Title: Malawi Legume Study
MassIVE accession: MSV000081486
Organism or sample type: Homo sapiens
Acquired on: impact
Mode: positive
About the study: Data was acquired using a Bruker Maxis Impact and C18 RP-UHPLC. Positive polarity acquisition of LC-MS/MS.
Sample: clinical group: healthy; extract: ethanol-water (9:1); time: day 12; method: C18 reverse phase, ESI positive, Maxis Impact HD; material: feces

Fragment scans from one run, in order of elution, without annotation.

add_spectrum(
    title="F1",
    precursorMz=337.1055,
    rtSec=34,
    ms2=[
    (100.0417, 11),
    (103.1229, 8),
    (110.0685, 10),
    (185.0910, 8),
    (203.0304, 9),
    (210.0989, 10),
    (228.9968, 12),
    (259.1106, 10),
    (270.0497, 8),
    (277.9172, 10),
    (280.0955, 8),
    (282.9830, 13),
    (329.0489, 9),
    (337.1090, 100)
]
)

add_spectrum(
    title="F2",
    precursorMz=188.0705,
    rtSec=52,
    ms2=[
    (107.9498, 11),
    (118.0666, 14),
    (126.0291, 14),
    (143.0755, 15),
    (144.0786, 15),
    (146.0591, 49),
    (146.9939, 12),
    (155.0199, 10),
    (163.9415, 11),
    (169.0027, 12),
    (169.0935, 11),
    (175.0225, 11),
    (181.9534, 29),
    (188.0726, 100)
]
)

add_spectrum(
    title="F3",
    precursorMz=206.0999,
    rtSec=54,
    ms2=[
    (117.0598, 2),
    (118.0652, 13),
    (130.0656, 3),
    (132.0809, 5),
    (144.0798, 7),
    (146.0597, 38),
    (147.0654, 5),
    (159.0911, 7),
    (170.0593, 7),
    (188.0710, 100),
    (189.0735, 10),
    (206.0994, 2)
]
)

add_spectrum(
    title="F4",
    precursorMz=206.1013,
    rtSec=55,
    ms2=[
    (118.0654, 8),
    (119.0668, 2),
    (130.0654, 2),
    (132.0804, 5),
    (143.0730, 4),
    (144.0793, 9),
    (146.0600, 38),
    (159.0925, 6),
    (170.0605, 6),
    (188.0711, 100),
    (189.0715, 11)
]
)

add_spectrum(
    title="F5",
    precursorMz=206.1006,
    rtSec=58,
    ms2=[
    (115.0536, 2),
    (118.0654, 9),
    (130.0647, 2),
    (132.0794, 4),
    (142.0640, 3),
    (143.0724, 5),
    (144.0796, 8),
    (146.0603, 32),
    (147.0635, 4),
    (159.0917, 6),
    (170.0603, 2),
    (188.0704, 100),
    (189.0748, 14),
    (206.1018, 2)
]
)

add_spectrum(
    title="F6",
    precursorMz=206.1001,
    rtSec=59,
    ms2=[
    (118.0645, 7),
    (132.0789, 3),
    (143.0747, 3),
    (144.0810, 9),
    (146.0601, 29),
    (147.0640, 4),
    (159.0908, 6),
    (170.0595, 4),
    (188.0704, 100),
    (189.0726, 13),
    (206.1022, 2)
]
)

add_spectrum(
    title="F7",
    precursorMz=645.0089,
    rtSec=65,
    ms2=[
    (252.9967, 87),
    (320.9822, 47),
    (335.2337, 60),
    (338.9807, 49),
    (355.7284, 42),
    (357.3915, 53),
    (377.7866, 64),
    (387.8484, 44),
    (456.8481, 55),
    (493.9570, 64),
    (556.0027, 45),
    (586.9959, 49),
    (623.4885, 51),
    (645.0156, 100)
]
)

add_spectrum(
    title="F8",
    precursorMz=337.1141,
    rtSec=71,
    ms2=[
    (130.0643, 100),
    (185.0400, 35),
    (198.1018, 31),
    (221.1075, 32),
    (234.9343, 31),
    (239.1033, 30),
    (265.0422, 32),
    (267.8414, 33),
    (269.1194, 31),
    (275.9620, 33),
    (290.8982, 36),
    (325.1562, 37),
    (331.2114, 30),
    (335.1690, 32)
]
)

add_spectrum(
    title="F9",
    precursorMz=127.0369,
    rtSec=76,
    ms2=[
    (84.9602, 91),
    (102.9608, 5),
    (110.0554, 4),
    (120.9762, 14),
    (127.0402, 100)
]
)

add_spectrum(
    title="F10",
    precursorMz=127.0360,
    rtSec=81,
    ms2=[
    (84.9595, 57),
    (86.9455, 5),
    (102.9494, 5),
    (102.9721, 35),
    (109.0297, 9),
    (114.0281, 6),
    (120.9759, 13),
    (121.0119, 5),
    (127.0398, 100)
]
)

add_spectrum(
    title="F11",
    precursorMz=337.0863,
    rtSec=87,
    ms2=[
    (85.0275, 71),
    (85.1009, 63),
    (180.1198, 71),
    (192.8743, 68),
    (204.0697, 63),
    (208.9660, 55),
    (217.8948, 53),
    (223.0565, 61),
    (238.0017, 74),
    (247.9855, 100),
    (263.0179, 68),
    (274.8843, 55),
    (311.1812, 58),
    (315.8994, 55)
]
)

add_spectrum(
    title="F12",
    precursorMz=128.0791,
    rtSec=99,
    ms2=[
    (81.0697, 35),
    (82.0653, 100),
    (84.9594, 43),
    (103.9584, 27),
    (111.0427, 53)
]
)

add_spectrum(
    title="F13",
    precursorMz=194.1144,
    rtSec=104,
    ms2=[
    (135.0457, 100),
    (142.0772, 15),
    (143.9717, 12),
    (148.0249, 12),
    (155.9748, 14),
    (170.9699, 11),
    (174.8118, 29),
    (178.8464, 16),
    (191.0104, 10)
]
)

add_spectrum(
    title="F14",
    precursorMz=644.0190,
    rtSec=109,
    ms2=[
    (203.0537, 78),
    (272.0565, 100),
    (295.8870, 63),
    (354.4282, 76),
    (404.8098, 54),
    (413.4683, 80),
    (430.9510, 78),
    (441.7085, 78),
    (460.4279, 57),
    (464.3990, 78),
    (470.9416, 61),
    (481.7920, 65),
    (520.9733, 54),
    (536.8357, 63)
]
)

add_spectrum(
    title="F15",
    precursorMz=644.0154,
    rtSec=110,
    ms2=[
    (249.0790, 7),
    (322.9017, 8),
    (388.8554, 8),
    (419.1916, 7),
    (441.7863, 8),
    (489.0645, 14),
    (505.9042, 7),
    (514.3388, 8),
    (521.0212, 10),
    (548.2712, 9),
    (556.4711, 8),
    (563.0197, 10),
    (622.0235, 11),
    (644.0078, 100)
]
)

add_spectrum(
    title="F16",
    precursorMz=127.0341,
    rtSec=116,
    ms2=[
    (82.0649, 10),
    (83.0418, 11),
    (84.9583, 100),
    (102.9675, 30),
    (117.0213, 9)
]
)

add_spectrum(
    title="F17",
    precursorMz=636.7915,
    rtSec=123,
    ms2=[
    (116.0775, 6),
    (126.0547, 28),
    (136.0809, 12),
    (138.0603, 18),
    (168.0721, 15),
    (186.0743, 17),
    (204.0882, 100),
    (205.0906, 7),
    (261.1263, 8),
    (280.1623, 8),
    (298.1707, 8),
    (473.2513, 10),
    (478.2678, 10),
    (552.3608, 7)
]
)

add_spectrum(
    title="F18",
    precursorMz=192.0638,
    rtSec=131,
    ms2=[
    (128.0513, 7),
    (132.0172, 9),
    (132.0442, 10),
    (135.0222, 6),
    (135.0444, 10),
    (143.9993, 7),
    (146.0602, 100),
    (165.0108, 10),
    (167.9758, 17),
    (174.0558, 49),
    (178.9877, 7),
    (180.0270, 8),
    (180.9963, 8),
    (192.0667, 17)
]
)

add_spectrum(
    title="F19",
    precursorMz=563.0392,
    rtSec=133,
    ms2=[
    (271.0153, 5),
    (271.0423, 8),
    (292.9804, 6),
    (293.0143, 100),
    (294.0188, 18),
    (295.0103, 12),
    (311.0207, 5),
    (398.9785, 5),
    (410.8561, 4),
    (469.7369, 4),
    (469.9841, 4),
    (481.0286, 4),
    (522.2305, 4),
    (524.4973, 5)
]
)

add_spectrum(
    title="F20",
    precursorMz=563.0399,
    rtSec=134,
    ms2=[
    (187.0249, 4),
    (213.9857, 4),
    (271.0330, 11),
    (293.0160, 100),
    (294.0174, 11),
    (295.0092, 8),
    (311.0197, 10),
    (316.9912, 3),
    (345.0122, 3),
    (363.0192, 4),
    (364.0129, 3),
    (392.4817, 3),
    (462.5158, 3),
    (471.0498, 3)
]
)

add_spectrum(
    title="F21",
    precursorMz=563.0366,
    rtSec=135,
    ms2=[
    (156.0120, 5),
    (271.0229, 4),
    (290.0263, 4),
    (292.9706, 3),
    (293.0140, 100),
    (293.0886, 3),
    (294.0204, 11),
    (295.0106, 11),
    (311.0230, 9),
    (406.0294, 3),
    (455.0151, 3),
    (482.8431, 3),
    (493.9609, 3),
    (498.8241, 3)
]
)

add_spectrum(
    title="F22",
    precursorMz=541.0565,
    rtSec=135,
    ms2=[
    (156.0116, 76),
    (157.0155, 8),
    (177.9732, 5),
    (238.8429, 5),
    (270.9969, 11),
    (271.0322, 100),
    (272.0387, 13),
    (273.0342, 7),
    (370.8940, 5),
    (403.1726, 5),
    (410.4647, 6),
    (431.0089, 4),
    (468.5117, 5),
    (470.8778, 6)
]
)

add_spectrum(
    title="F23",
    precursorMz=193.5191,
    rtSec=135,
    ms2=[
    (98.0962, 29),
    (99.9903, 31),
    (107.0473, 17),
    (120.0891, 20),
    (135.0436, 100),
    (149.0132, 24),
    (156.0081, 29),
    (164.9949, 24),
    (178.1350, 32),
    (179.9474, 24),
    (182.0038, 67)
]
)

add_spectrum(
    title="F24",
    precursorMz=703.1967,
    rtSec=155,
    ms2=[
    (162.0543, 100),
    (190.0544, 18),
    (208.0604, 23),
    (295.0200, 12),
    (316.0806, 11),
    (345.7044, 12),
    (352.1079, 13),
    (373.9141, 11),
    (507.4065, 12),
    (538.2426, 11),
    (591.5463, 14),
    (601.1619, 11),
    (644.0021, 34),
    (703.1935, 51)
]
)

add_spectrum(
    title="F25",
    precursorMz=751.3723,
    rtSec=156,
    ms2=[
    (138.0542, 56),
    (168.0654, 33),
    (169.0713, 18),
    (171.1153, 13),
    (181.0991, 12),
    (204.0861, 41),
    (229.9013, 13),
    (294.1783, 14),
    (366.1393, 100),
    (367.1416, 26),
    (545.2877, 37),
    (546.2977, 21),
    (566.0178, 12),
    (751.3668, 17)
]
)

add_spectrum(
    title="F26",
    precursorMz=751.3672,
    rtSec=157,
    ms2=[
    (126.0558, 12),
    (138.0551, 66),
    (144.0636, 8),
    (168.0659, 36),
    (186.0770, 19),
    (199.1074, 7),
    (199.1827, 9),
    (204.0874, 68),
    (366.1382, 100),
    (367.1438, 18),
    (545.2928, 31),
    (546.2990, 10),
    (589.3179, 7),
    (670.8476, 7)
]
)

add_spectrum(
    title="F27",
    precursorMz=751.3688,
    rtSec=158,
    ms2=[
    (126.0558, 12),
    (138.0551, 60),
    (168.0639, 24),
    (186.0756, 20),
    (199.1071, 11),
    (204.0876, 35),
    (294.1808, 6),
    (366.1399, 100),
    (367.1466, 13),
    (545.2924, 15),
    (546.3004, 8),
    (589.3162, 7),
    (589.8223, 6),
    (671.3450, 6)
]
)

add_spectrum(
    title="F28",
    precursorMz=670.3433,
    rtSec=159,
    ms2=[
    (98.0606, 4),
    (126.0557, 33),
    (138.0550, 13),
    (168.0734, 10),
    (186.0762, 29),
    (199.1120, 4),
    (204.0864, 100),
    (205.0922, 14),
    (347.1856, 5),
    (380.0766, 4),
    (545.2888, 6),
    (546.2907, 7),
    (569.2259, 4),
    (622.0294, 5)
]
)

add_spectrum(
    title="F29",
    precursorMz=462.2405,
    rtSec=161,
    ms2=[
    (168.0663, 77),
    (173.0149, 91),
    (231.0147, 82),
    (275.1751, 64),
    (276.7863, 100),
    (292.2048, 66),
    (314.1950, 73),
    (343.9349, 75),
    (357.0815, 75),
    (392.9718, 82),
    (417.9531, 84),
    (442.2274, 73),
    (443.2317, 91),
    (443.5338, 73)
]
)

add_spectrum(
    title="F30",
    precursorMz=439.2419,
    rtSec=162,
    ms2=[
    (119.0494, 15),
    (147.0442, 100),
    (148.0462, 8),
    (204.1030, 35),
    (205.1048, 8),
    (206.1179, 37),
    (207.1224, 8),
    (223.1424, 6),
    (274.1888, 6),
    (275.1723, 10),
    (277.1924, 14),
    (292.2038, 42),
    (294.2158, 30),
    (439.2409, 18)
]
)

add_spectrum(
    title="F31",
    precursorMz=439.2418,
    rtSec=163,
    ms2=[
    (119.0491, 11),
    (147.0451, 100),
    (148.0502, 17),
    (201.0570, 7),
    (203.1241, 7),
    (204.1028, 65),
    (206.1147, 10),
    (221.1312, 14),
    (274.1924, 8),
    (275.1771, 16),
    (292.2007, 63),
    (293.2052, 10),
    (323.0909, 9),
    (439.2416, 39)
]
)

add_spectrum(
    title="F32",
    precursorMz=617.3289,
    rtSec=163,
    ms2=[
    (185.9628, 25),
    (212.9143, 35),
    (245.9384, 100),
    (247.9348, 29),
    (287.9461, 27),
    (288.9314, 26),
    (290.9346, 26),
    (331.9523, 41),
    (413.9714, 31),
    (455.9882, 41),
    (475.9957, 25),
    (540.0078, 86),
    (558.0193, 33),
    (617.3309, 76)
]
)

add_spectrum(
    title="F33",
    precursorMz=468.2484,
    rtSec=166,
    ms2=[
    (138.0795, 10),
    (145.0294, 14),
    (147.0512, 18),
    (149.0587, 12),
    (177.0535, 45),
    (178.0615, 10),
    (183.1100, 12),
    (204.1006, 12),
    (206.1161, 18),
    (243.1373, 16),
    (292.2031, 17),
    (322.2161, 25),
    (339.1690, 31),
    (468.2444, 100)
]
)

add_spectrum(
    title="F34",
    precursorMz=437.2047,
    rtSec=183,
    ms2=[
    (105.0123, 7),
    (134.9090, 10),
    (137.0084, 11),
    (145.0514, 7),
    (245.1079, 9),
    (247.1365, 13),
    (269.9806, 9),
    (282.0280, 10),
    (285.0389, 8),
    (299.9212, 8),
    (377.0124, 8),
    (386.4137, 7),
    (390.0293, 10),
    (437.2004, 100)
]
)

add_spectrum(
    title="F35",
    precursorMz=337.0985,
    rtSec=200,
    ms2=[
    (97.1000, 77),
    (116.0690, 86),
    (163.0460, 80),
    (173.7923, 89),
    (177.0519, 71),
    (199.1730, 100),
    (203.9520, 69),
    (219.0401, 83),
    (243.0636, 91),
    (243.1169, 74),
    (245.0773, 91),
    (259.0199, 69),
    (259.1502, 89),
    (314.8600, 71)
]
)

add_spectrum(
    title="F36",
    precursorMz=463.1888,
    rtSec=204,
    ms2=[
    (104.0505, 8),
    (118.0004, 9),
    (169.0217, 10),
    (177.0580, 8),
    (222.1363, 9),
    (310.9440, 9),
    (355.0251, 9),
    (359.0309, 8),
    (390.0959, 8),
    (390.4240, 10),
    (413.7135, 10),
    (432.1982, 8),
    (447.1381, 8),
    (463.1859, 100)
]
)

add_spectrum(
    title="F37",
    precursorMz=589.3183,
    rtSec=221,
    ms2=[
    (211.1260, 5),
    (271.1127, 4),
    (315.1482, 5),
    (343.1654, 100),
    (344.1684, 10),
    (345.1792, 7),
    (379.2132, 5),
    (410.0237, 4),
    (418.1355, 4),
    (452.8446, 5),
    (528.7053, 5),
    (547.0851, 5),
    (569.4172, 5),
    (587.2845, 6)
]
)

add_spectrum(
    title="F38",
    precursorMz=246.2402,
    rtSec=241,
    ms2=[
    (106.0861, 100),
    (116.9871, 24),
    (118.8938, 24),
    (124.9667, 26),
    (140.9769, 26),
    (151.0108, 37),
    (171.9440, 28),
    (206.0122, 24),
    (225.0384, 46),
    (228.2103, 28),
    (229.2464, 29),
    (231.9659, 21),
    (242.1331, 54)
]
)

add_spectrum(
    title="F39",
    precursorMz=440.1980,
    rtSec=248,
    ms2=[
    (117.0338, 10),
    (145.0071, 11),
    (145.0294, 27),
    (149.0603, 8),
    (151.0698, 6),
    (164.1994, 6),
    (177.0530, 100),
    (178.0602, 9),
    (193.1641, 6),
    (294.0906, 9),
    (308.0665, 21),
    (313.0573, 6),
    (322.9003, 6),
    (422.1599, 9)
]
)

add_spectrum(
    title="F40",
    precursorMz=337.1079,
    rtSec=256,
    ms2=[
    (117.9949, 8),
    (167.0856, 10),
    (195.9715, 8),
    (222.0450, 8),
    (227.1229, 7),
    (258.8831, 6),
    (262.0591, 6),
    (284.0154, 7),
    (285.1047, 7),
    (296.1054, 10),
    (299.9584, 7),
    (331.2165, 11),
    (335.0729, 6),
    (337.1067, 100)
]
)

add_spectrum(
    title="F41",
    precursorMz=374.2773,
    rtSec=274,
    ms2=[
    (145.1010, 4),
    (159.1142, 6),
    (185.1342, 4),
    (213.1639, 5),
    (227.1789, 4),
    (239.1804, 10),
    (245.1540, 5),
    (254.2028, 6),
    (319.2410, 4),
    (337.2547, 5),
    (355.2637, 100),
    (356.2673, 24),
    (357.2713, 5),
    (374.2771, 6)
]
)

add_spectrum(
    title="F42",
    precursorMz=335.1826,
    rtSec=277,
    ms2=[
    (173.0993, 71),
    (231.1269, 73),
    (237.0070, 64),
    (239.0276, 73),
    (252.1075, 71),
    (257.9337, 62),
    (286.1355, 91),
    (287.1425, 69),
    (288.1815, 73),
    (301.0577, 80),
    (308.6663, 67),
    (313.2055, 73),
    (319.0790, 67),
    (326.1179, 100)
]
)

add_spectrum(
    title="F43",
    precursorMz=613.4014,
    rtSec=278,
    ms2=[
    (99.9862, 14),
    (136.9237, 13),
    (187.1478, 25),
    (225.0157, 14),
    (337.1050, 13),
    (365.1471, 12),
    (365.3244, 24),
    (383.3292, 100),
    (384.3383, 32),
    (401.3374, 32),
    (413.2360, 14),
    (419.3527, 17),
    (437.4760, 12),
    (511.2076, 39)
]
)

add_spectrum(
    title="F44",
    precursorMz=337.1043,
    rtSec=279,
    ms2=[
    (119.0905, 6),
    (145.1089, 6),
    (153.0927, 5),
    (158.9893, 6),
    (172.9451, 5),
    (190.9914, 9),
    (206.0173, 6),
    (213.0325, 6),
    (292.9490, 5),
    (295.1147, 5),
    (301.9814, 8),
    (312.9889, 12),
    (335.1956, 9),
    (337.1033, 100)
]
)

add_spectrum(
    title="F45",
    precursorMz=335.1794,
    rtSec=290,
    ms2=[
    (86.0697, 70),
    (161.0492, 58),
    (164.1136, 60),
    (166.9129, 80),
    (178.9821, 58),
    (186.0741, 80),
    (186.9451, 52),
    (213.0793, 63),
    (228.9731, 78),
    (231.0399, 58),
    (250.0445, 65),
    (252.7375, 80),
    (311.9535, 78),
    (333.1895, 100)
]
)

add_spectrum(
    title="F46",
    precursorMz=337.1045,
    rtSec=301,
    ms2=[
    (87.0972, 6),
    (116.0714, 5),
    (156.9412, 6),
    (169.9868, 6),
    (173.0185, 6),
    (178.9800, 6),
    (213.2188, 5),
    (234.8307, 4),
    (241.9443, 6),
    (285.0138, 6),
    (291.0077, 7),
    (294.9959, 6),
    (317.1835, 9),
    (337.1037, 100)
]
)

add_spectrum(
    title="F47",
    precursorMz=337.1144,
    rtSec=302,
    ms2=[
    (99.9874, 100),
    (110.9788, 74),
    (149.0597, 61),
    (201.1595, 58),
    (215.0184, 76),
    (217.0781, 55),
    (234.9773, 55),
    (251.1234, 55),
    (284.0346, 87),
    (298.9454, 71),
    (303.1581, 82),
    (311.1126, 61),
    (314.6579, 89),
    (320.0379, 97)
]
)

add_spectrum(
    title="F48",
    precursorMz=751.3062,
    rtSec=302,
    ms2=[
    (199.0336, 11),
    (258.9578, 9),
    (293.1250, 9),
    (317.9912, 10),
    (437.1897, 100),
    (438.1910, 29),
    (439.1970, 16),
    (460.8539, 10),
    (527.9359, 12),
    (572.2256, 10),
    (576.7701, 10),
    (584.4092, 11),
    (684.5883, 13),
    (707.2928, 10)
]
)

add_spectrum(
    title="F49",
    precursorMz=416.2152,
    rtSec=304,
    ms2=[
    (119.0854, 100),
    (120.0686, 9),
    (135.0845, 16),
    (147.0634, 11),
    (165.0073, 6),
    (197.9459, 7),
    (201.1203, 6),
    (258.8780, 8),
    (282.1413, 8),
    (339.0822, 7),
    (343.0812, 8),
    (345.9740, 7),
    (373.9856, 7),
    (385.3607, 7)
]
)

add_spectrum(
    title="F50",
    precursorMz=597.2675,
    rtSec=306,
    ms2=[
    (163.0548, 8),
    (208.0610, 24),
    (210.1129, 9),
    (237.1002, 9),
    (258.1074, 10),
    (297.1240, 17),
    (341.3070, 20),
    (366.8959, 9),
    (383.0243, 10),
    (383.0659, 9),
    (514.6662, 9),
    (542.9594, 8),
    (577.1215, 8),
    (597.2711, 100)
]
)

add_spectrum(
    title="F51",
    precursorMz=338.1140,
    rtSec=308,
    ms2=[
    (146.0687, 57),
    (149.1449, 100),
    (228.9030, 89),
    (237.9439, 71),
    (249.9462, 97),
    (275.1668, 69),
    (294.9386, 66),
    (295.1622, 57),
    (303.1736, 77),
    (304.7503, 89),
    (305.1356, 97),
    (323.8951, 94),
    (328.7069, 69),
    (332.2205, 60)
]
)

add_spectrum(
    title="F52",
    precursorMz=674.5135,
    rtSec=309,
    ms2=[
    (117.0813, 72),
    (135.0454, 72),
    (189.1177, 54),
    (196.9296, 56),
    (211.2628, 96),
    (325.0999, 64),
    (377.3650, 68),
    (386.7906, 56),
    (463.2173, 96),
    (499.3242, 58),
    (518.9977, 56),
    (572.4173, 66),
    (603.7402, 100),
    (622.0310, 64)
]
)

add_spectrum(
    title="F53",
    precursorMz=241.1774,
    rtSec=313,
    ms2=[
    (84.9651, 8),
    (99.9875, 4),
    (126.1359, 4),
    (135.0802, 5),
    (174.9903, 3),
    (181.0452, 4),
    (194.0341, 6),
    (200.1222, 6),
    (200.8806, 6),
    (210.1323, 7),
    (212.7949, 5),
    (217.1210, 5),
    (223.1317, 6),
    (241.1796, 100)
]
)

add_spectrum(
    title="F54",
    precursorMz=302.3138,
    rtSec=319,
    ms2=[
    (151.9835, 83),
    (180.0820, 76),
    (197.0849, 79),
    (204.8358, 100),
    (212.9170, 90),
    (215.9760, 93),
    (217.0615, 76),
    (219.9835, 79),
    (239.2314, 69),
    (244.0706, 76),
    (254.9927, 76),
    (270.0005, 93),
    (283.2651, 93),
    (286.0999, 72)
]
)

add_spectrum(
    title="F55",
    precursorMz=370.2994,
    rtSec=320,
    ms2=[
    (85.0287, 25),
    (94.0344, 11),
    (97.0623, 9),
    (101.0587, 9),
    (236.1759, 11),
    (265.1754, 10),
    (265.9232, 12),
    (296.1201, 11),
    (324.0186, 12),
    (337.0647, 9),
    (342.0996, 9),
    (350.0149, 10),
    (355.0309, 11),
    (370.2991, 100)
]
)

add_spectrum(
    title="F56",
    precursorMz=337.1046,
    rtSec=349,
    ms2=[
    (84.9598, 9),
    (157.0971, 6),
    (180.9843, 9),
    (186.9928, 6),
    (199.0192, 6),
    (227.1353, 5),
    (241.0434, 6),
    (257.0703, 7),
    (288.0426, 6),
    (292.0036, 11),
    (292.9475, 6),
    (314.0289, 7),
    (320.2059, 9),
    (337.1016, 100)
]
)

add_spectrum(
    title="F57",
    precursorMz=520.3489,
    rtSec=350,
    ms2=[
    (104.1065, 49),
    (125.0053, 16),
    (174.9762, 11),
    (184.0729, 100),
    (210.9731, 8),
    (233.0868, 10),
    (292.1181, 10),
    (321.2175, 11),
    (357.2472, 11),
    (374.2277, 12),
    (398.3545, 10),
    (452.8925, 9),
    (501.9799, 9),
    (502.3312, 9)
]
)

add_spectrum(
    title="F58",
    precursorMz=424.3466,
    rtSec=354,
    ms2=[
    (85.0269, 27),
    (150.9906, 10),
    (158.0518, 10),
    (159.9660, 8),
    (239.1500, 8),
    (264.2677, 9),
    (314.9792, 8),
    (319.0584, 8),
    (357.9029, 8),
    (398.1773, 8),
    (406.2818, 13),
    (417.2344, 9),
    (422.3323, 10),
    (424.3469, 100)
]
)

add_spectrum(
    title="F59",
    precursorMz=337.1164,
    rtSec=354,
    ms2=[
    (133.0632, 56),
    (133.0973, 62),
    (145.0489, 54),
    (152.8956, 80),
    (160.9226, 51),
    (173.0235, 67),
    (187.0968, 51),
    (216.9441, 59),
    (266.8884, 56),
    (269.1041, 64),
    (292.0409, 59),
    (295.9410, 54),
    (335.2248, 100),
    (335.3097, 56)
]
)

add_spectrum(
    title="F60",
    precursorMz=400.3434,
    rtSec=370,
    ms2=[
    (85.0291, 38),
    (104.1166, 5),
    (144.1040, 8),
    (271.1368, 7),
    (276.9570, 6),
    (287.2137, 8),
    (290.9995, 7),
    (318.2972, 7),
    (335.1525, 5),
    (345.9787, 5),
    (382.4120, 6),
    (389.2861, 5),
    (398.3367, 5),
    (400.3470, 100)
]
)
